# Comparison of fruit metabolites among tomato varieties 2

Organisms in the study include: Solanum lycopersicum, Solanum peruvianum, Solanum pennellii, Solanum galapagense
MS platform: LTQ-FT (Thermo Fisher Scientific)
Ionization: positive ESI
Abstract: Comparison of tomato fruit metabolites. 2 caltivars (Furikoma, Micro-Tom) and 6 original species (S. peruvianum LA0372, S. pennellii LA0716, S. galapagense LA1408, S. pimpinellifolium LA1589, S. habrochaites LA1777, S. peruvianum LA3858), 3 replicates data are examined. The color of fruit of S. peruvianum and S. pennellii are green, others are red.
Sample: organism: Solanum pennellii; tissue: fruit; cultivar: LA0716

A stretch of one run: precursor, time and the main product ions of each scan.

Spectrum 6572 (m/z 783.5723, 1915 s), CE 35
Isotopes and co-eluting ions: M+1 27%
ms2:
  253.052: 547
  318.182: 245
  326.031: 166
  497.110: 274
  502.329: 581
  503.491: 879
  512.799: 237
  520.532: 999
  521.501: 404
  549.263: 587
  553.557: 897
  570.296: 181
  585.693: 175
  594.043: 155
  621.140: 334
  644.565: 194
  653.296: 220
  659.934: 158
  701.163: 201
  754.227: 323
  765.491: 624
  769.019: 214

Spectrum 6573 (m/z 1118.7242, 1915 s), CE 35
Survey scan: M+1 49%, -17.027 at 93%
ms2:
  664.934: 338
  776.501: 412
  942.329: 783
  1033.543: 999
  1047.292: 383

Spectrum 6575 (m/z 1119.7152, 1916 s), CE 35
ms2:
  545.505: 127
  593.349: 599
  602.861: 857
  671.416: 311
  751.108: 999
  872.068: 177

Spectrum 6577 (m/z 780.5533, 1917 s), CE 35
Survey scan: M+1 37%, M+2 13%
ms2:
  330.298: 757
  333.138: 384
  392.302: 353
  453.314: 462
  458.124: 315
  469.273: 675
  500.472: 858
  502.318: 926
  514.181: 365
  518.256: 999
  523.425: 518
  551.449: 822
  552.351: 611
  555.028: 323
  624.318: 435
  671.785: 502
  697.415: 467
  698.589: 831
  720.880: 330
  722.058: 371
  736.427: 531
  761.371: 421

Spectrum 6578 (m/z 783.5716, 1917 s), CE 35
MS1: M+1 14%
ms2:
  328.254: 94
  339.150: 158
  431.206: 314
  476.306: 95
  501.302: 200
  502.277: 350
  503.362: 999
  520.361: 138
  521.269: 251
  553.387: 228
  567.375: 116
  600.733: 143
  651.432: 115
  670.474: 147
  674.784: 220
  695.489: 120
  723.562: 166
  727.360: 94
  737.383: 221
  739.411: 297
  754.974: 188
  765.445: 275

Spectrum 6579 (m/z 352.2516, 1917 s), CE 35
ms2:
  166.147: 311
  184.045: 999

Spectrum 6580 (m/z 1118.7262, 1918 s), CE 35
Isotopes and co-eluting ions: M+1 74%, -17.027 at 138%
ms2:
  430.212: 999
  693.485: 444
  794.498: 958
  938.340: 661
  956.752: 269
  984.297: 246
  1038.883: 333

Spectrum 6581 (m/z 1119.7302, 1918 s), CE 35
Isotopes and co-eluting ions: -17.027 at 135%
ms2:
  557.337: 442
  791.881: 277
  792.903: 210
  828.398: 200
  975.408: 102
  1061.771: 391
  1099.358: 999
  1102.195: 125

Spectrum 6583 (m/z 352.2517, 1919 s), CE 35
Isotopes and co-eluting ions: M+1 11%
ms2:
  166.068: 270
  182.127: 24
  184.047: 999

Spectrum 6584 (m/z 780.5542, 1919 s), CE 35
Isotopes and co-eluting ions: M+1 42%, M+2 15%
ms2:
  238.107: 185
  276.188: 493
  489.895: 369
  500.247: 439
  502.465: 999
  518.441: 487
  519.671: 190
  520.343: 275
  551.402: 180
  552.355: 204
  597.628: 413
  617.498: 290
  647.433: 246
  679.241: 216
  697.023: 311
  697.673: 554
  698.740: 220
  728.907: 271
  748.092: 191
  759.520: 201
  762.217: 282
  763.560: 214

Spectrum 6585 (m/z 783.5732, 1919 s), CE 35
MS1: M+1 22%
ms2:
  416.186: 175
  447.008: 208
  450.185: 208
  502.424: 999
  505.012: 292
  520.162: 943
  521.429: 615
  571.642: 197
  617.033: 341
  619.945: 295
  643.284: 382
  674.399: 260
  677.079: 223
  685.154: 248
  686.347: 227
  702.012: 750
  709.042: 321
  729.671: 244
  739.516: 253
  751.834: 533
  758.000: 246
  765.328: 741

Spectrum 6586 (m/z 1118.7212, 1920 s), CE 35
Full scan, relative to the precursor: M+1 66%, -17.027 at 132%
ms2:
  487.057: 999
  572.791: 559
  644.543: 465
  938.702: 852
  956.030: 138
  1064.513: 367
  1088.408: 274
  1100.636: 871
